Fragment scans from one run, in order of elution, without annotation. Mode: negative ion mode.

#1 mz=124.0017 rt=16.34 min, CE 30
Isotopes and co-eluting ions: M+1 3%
>50%: 105.3167 70.4106 55.9580

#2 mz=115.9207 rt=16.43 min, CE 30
>50%: 113.4750 112.9719 108.3916 97.4385 93.1875 72.5227 62.7205

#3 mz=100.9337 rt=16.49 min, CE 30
>50%: 53.2352

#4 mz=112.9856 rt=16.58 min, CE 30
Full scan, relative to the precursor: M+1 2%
>50%: 96.3535

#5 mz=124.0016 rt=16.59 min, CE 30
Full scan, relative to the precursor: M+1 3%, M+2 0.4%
>50%: 120.1265 65.9437 51.8966 51.0310

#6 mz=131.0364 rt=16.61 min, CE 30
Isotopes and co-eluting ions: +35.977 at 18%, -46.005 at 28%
>50%: 68.2625
20-50%: 97.4433 97.4377
5-20%: 92.9072 88.2188 85.8489 73.1001

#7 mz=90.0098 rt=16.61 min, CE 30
>50%: 90.0098
<5%: 84.6984 78.0855 75.6781 70.6216

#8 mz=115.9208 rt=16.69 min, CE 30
>50%: 90.5646 75.0544 68.4491 66.0083 62.6921

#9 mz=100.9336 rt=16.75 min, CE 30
>50%: 73.9005 73.6082

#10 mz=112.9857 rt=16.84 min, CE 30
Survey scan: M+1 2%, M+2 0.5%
>50%: 91.8646 90.4030 82.6752 71.6960 54.9756

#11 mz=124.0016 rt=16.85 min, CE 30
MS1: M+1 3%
>50%: 69.8685 58.8316 55.9710 52.0216

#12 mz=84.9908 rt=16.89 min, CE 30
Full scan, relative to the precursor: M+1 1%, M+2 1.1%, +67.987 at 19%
>50%: 74.2135

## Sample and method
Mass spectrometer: Thermo Scientific Q Exactive Plus
